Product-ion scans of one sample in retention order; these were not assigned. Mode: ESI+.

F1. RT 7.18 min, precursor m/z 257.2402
105.067	48
117.063	52
119.085	55
139.026	36
141.063	24
145.089	31
159.049	24
195.098	100
197.001	27
254.186	28

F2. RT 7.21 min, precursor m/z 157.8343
115.052	42
116.062	31
129.058	20
141.071	100
144.089	25
153.068	21
155.078	26

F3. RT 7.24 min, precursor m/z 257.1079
105.047	20
108.063	34
115.980	17
121.068	19
124.092	22
152.079	17
153.060	21
169.095	17
195.098	100
196.110	28

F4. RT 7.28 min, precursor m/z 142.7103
125.155	100

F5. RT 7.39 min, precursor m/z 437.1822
120.078	78
120.085	97
120.092	52
135.071	72
135.078	100
135.086	77
195.089	72
195.098	82
411.667	57
411.692	73

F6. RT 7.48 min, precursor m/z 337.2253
102.126	100
105.073	17
119.016	16
123.110	19
135.115	21
146.078	17
195.107	16
199.119	24
221.123	21
236.150	22

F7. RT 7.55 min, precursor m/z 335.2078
102.126	100
117.063	17
121.096	45
123.026	14
126.095	13
131.027	13
141.093	16
143.054	14
147.047	19
159.001	16

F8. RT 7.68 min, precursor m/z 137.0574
96.070	100

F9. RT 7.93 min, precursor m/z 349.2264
95.033	76
131.078	79
131.086	89
147.108	79
161.122	84
174.095	95
194.088	100
256.022	92
256.033	79
260.134	92

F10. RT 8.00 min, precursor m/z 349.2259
95.045	74
95.051	70
119.016	74
149.133	77
149.141	79
163.136	72
163.144	72
201.042	67
331.196	74
331.208	100

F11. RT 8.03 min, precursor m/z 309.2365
95.076	47
95.082	48
97.099	41
97.106	36
107.081	31
109.055	42
109.062	88
109.069	100
109.075	62
135.115	40

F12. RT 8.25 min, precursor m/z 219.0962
104.060	43
105.080	60
109.062	57
113.957	66
117.070	72
119.085	36
123.082	100
131.071	72
162.950	41
195.071	66

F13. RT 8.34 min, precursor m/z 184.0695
100.942	46
100.948	57
102.119	93
103.129	100
125.070	50
128.964	82
129.954	89
130.933	96
155.949	29

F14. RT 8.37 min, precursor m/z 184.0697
102.119	100
103.123	26
116.967	35
139.034	21

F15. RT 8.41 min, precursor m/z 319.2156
95.082	18
95.089	18
96.088	13
102.113	18
102.119	64
102.126	100
102.132	86
102.138	49
105.060	13
118.061	14

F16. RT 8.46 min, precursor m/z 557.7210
97.093	61
97.099	100
97.106	78
109.095	56
109.102	48
119.078	58
163.144	59
411.667	82
411.692	74
411.770	78

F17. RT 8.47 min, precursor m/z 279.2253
95.076	69
95.082	100
95.089	87
95.095	49
107.075	34
107.081	58
107.088	52
109.088	34
109.095	43
109.102	29

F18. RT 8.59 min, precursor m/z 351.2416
95.076	90
95.082	87
96.082	100
102.119	97
154.067	87
160.084	90
160.092	81
180.138	81
263.185	94
284.013	94

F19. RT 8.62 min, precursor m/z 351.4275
102.061	52
105.073	100
107.048	52
107.081	64
135.115	52
157.077	78
159.105	58
195.089	64
277.152	68
318.162	62

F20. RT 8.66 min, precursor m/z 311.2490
95.045	41
95.070	30
95.076	81
95.082	97
95.089	60
105.067	53
107.081	100
121.096	56
145.097	40
149.095	62

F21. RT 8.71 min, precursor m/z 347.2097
102.132	100
111.108	43
115.079	39
135.027	39
167.037	42
178.938	31
186.007	33
203.979	43
222.040	52
347.208	25

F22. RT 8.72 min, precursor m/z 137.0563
125.155	100

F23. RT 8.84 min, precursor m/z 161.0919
103.052	54
105.067	49
115.052	42
121.068	100
145.074	37

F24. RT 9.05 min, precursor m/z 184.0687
98.954	45
98.961	43
100.948	74
100.954	100
100.961	66
126.959	43
126.967	51
126.974	30
178.030	40
178.039	43

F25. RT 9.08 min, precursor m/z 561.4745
293.227	61
293.238	66
293.249	41
307.246	51
307.257	51
411.667	62
411.692	94
411.770	44
433.388	42
561.468	100

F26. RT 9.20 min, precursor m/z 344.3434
102.087	41
103.091	21
107.081	19
118.075	16
119.078	24
120.106	81
222.040	24
265.219	17
300.317	20
344.338	100

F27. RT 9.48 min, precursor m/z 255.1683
95.113	53
95.120	58
115.052	66
117.063	55
123.040	55
125.099	49
133.056	43
139.979	47
156.926	42
195.107	100

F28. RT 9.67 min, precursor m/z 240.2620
102.126	100
105.073	39
107.088	23
113.964	25
122.970	31
131.086	31
142.159	46
160.985	31
175.119	24
195.107	28

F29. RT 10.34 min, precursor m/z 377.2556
95.076	64
95.082	100
95.089	72
102.126	43
109.102	39
110.092	40
110.099	58
121.089	42
121.096	49
184.106	41

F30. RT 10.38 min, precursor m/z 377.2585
95.076	73
95.082	100
95.089	65
96.082	78
96.088	94
134.091	57
156.998	59
157.006	100
157.014	79
264.227	63

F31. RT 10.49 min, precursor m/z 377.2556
95.070	39
95.076	80
95.082	100
95.089	85
95.095	62
96.088	38
109.102	41
119.085	39
119.092	41
163.136	39

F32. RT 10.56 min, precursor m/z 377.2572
96.082	71
96.088	100
96.094	68
110.099	68
110.106	82
148.119	80
176.146	82
179.083	71
213.995	75
214.004	68

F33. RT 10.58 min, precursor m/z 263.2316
95.076	55
95.082	100
95.089	79
97.062	95
97.068	88
127.024	76
133.108	62
194.088	95
196.101	83
200.997	62

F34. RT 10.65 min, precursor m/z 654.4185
100.107	31
186.146	52
196.128	100
210.138	67
214.144	54
228.148	45
314.176	26
411.666	30
411.692	31
649.859	35

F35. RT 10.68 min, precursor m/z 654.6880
182.164	25
196.128	100
210.147	40
214.144	83
229.156	23
314.198	41
411.666	37
411.692	33
411.770	21
649.859	35

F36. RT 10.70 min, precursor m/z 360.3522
99.081	14
102.119	14
109.095	12
133.093	12
159.025	12
255.200	12
268.289	100
269.299	30
298.284	14
360.348	15

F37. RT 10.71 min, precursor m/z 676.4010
184.063	27
196.128	37
210.157	32
214.144	38
411.666	39
411.692	41
411.770	19
649.859	32
649.989	17
676.402	100

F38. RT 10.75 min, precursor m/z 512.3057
95.051	21
102.126	100
105.041	26
137.064	29
155.078	19
173.124	30
183.117	22
411.666	52
411.692	44
411.770	27

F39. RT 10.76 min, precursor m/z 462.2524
196.101	42
198.036	45
198.045	54
255.159	42
255.169	44
256.155	60
256.165	56
411.666	62
411.692	100
411.770	95

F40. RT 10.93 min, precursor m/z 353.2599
95.089	64
96.088	59
98.091	54
110.106	57
110.112	54
160.993	70
161.002	100
161.010	100
171.981	75
337.782	55

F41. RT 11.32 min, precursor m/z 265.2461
95.076	78
95.082	76
95.095	73
136.106	73
136.114	80
149.941	67
169.004	67
195.089	78
195.098	100
195.107	98

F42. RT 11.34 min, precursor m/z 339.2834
102.113	44
102.119	56
102.126	48
102.132	31
156.982	41
156.990	45
158.977	58
158.985	100
158.993	77
159.001	32

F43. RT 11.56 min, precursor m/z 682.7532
200.160	55
210.147	100
228.148	88
264.258	46
282.261	37
411.666	58
411.692	41
411.770	34
649.859	53
666.593	34

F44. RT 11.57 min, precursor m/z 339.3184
95.076	54
95.082	100
95.089	90
95.095	49
97.062	56
97.068	58
97.093	44
97.099	54
111.074	44
111.081	41

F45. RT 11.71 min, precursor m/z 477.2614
109.102	50
181.026	56
183.039	68
397.183	68
397.196	79
411.666	100
411.692	96
411.770	50
417.135	59
417.148	64

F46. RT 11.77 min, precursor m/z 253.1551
195.080	55
195.089	100
195.098	77
203.145	55
203.154	73
203.163	50

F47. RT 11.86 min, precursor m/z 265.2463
95.070	58
95.076	93
95.082	100
95.089	64
95.095	41
102.119	45
107.068	51
123.117	55
195.089	59
223.102	37

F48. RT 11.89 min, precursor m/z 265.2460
98.980	46
98.986	36
103.039	39
105.067	37
107.088	57
121.096	28
123.110	35
137.958	26
153.044	62
195.098	100

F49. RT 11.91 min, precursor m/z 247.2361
108.076	100
114.949	59
119.092	93

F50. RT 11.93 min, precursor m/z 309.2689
108.043	77
116.055	73
135.123	100
137.958	80
138.989	75
153.052	77
170.991	45
171.083	77
196.965	65
236.902	60

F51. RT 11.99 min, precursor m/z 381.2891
95.070	37
95.076	94
95.082	100
95.089	47
102.126	31
155.078	30
214.004	44
214.013	51
251.158	42
251.168	36

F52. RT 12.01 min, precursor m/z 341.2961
95.076	60
95.082	100
95.089	77
95.095	42
95.101	21
97.093	25
97.099	26
103.071	24
109.095	34
109.102	34

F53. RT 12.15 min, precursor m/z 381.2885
95.064	37
95.070	55
95.076	82
95.082	100
95.089	81
95.095	36
99.112	46
109.102	43
157.093	49
157.101	49

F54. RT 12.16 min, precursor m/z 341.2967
95.076	79
95.082	90
95.089	45
103.078	38
103.084	51
103.091	35
109.088	40
109.095	83
109.102	100
109.108	74

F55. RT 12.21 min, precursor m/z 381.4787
107.081	63
107.088	67
109.095	77
109.102	84
109.108	50
157.101	57
157.109	50
197.117	76
197.126	100
197.134	60

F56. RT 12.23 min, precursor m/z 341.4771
97.099	60
102.119	88
102.126	100
135.115	65
145.051	62
158.985	58
167.135	60
167.143	56
181.154	62
183.108	79

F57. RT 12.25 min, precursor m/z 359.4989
95.076	64
95.082	100
95.089	89
95.095	55
97.093	47
97.099	62
97.106	42
109.095	46
109.102	50
111.114	33

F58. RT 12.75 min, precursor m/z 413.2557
116.974	19
145.105	23
156.990	28
158.993	21
190.013	16
258.028	21
312.119	22
354.261	19
411.666	100
411.692	79

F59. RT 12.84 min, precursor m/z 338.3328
95.076	62
95.082	81
97.056	82
97.062	100
97.068	67
97.093	70
97.099	77
102.126	67
102.132	70
107.088	77

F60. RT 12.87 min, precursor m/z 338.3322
97.062	49
97.093	82
97.099	100
97.106	72
102.126	47
107.081	56
107.088	51
121.089	56
121.096	64
121.103	44

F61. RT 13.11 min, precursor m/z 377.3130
105.073	61
109.102	54
129.072	45
155.078	57
183.108	76
199.146	83
237.157	51
251.168	74
252.175	100
253.185	48

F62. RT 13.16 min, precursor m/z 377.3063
107.088	47
109.095	82
121.110	46
183.117	84
195.115	52
211.143	51
237.166	72
251.178	64
252.175	100
253.185	65

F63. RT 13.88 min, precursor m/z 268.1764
106.904	32
109.062	100
111.959	82
172.974	74
228.244	84

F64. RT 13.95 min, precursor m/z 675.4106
102.126	35
102.132	43
119.078	43
119.085	34
377.313	45
411.666	40
411.692	54
411.770	34
649.859	40
675.411	100

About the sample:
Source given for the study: Fungi
Acquired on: micrOTOF
Preparation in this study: Crude extracts of fungal pure cultures analysed by UPLC-HR-ESI-MS/MS on a micrOTOF instrument.
Sample: method: UPLC-HR-ESI-MS/MS micrOTOF; setting: root endosphere of plants, Europe; material: crude extract of pure culture
Project: Metabolomics-based chemotaxonomy of root endophytic fungi - UPLC-HR-ESI-MS/MS dataset
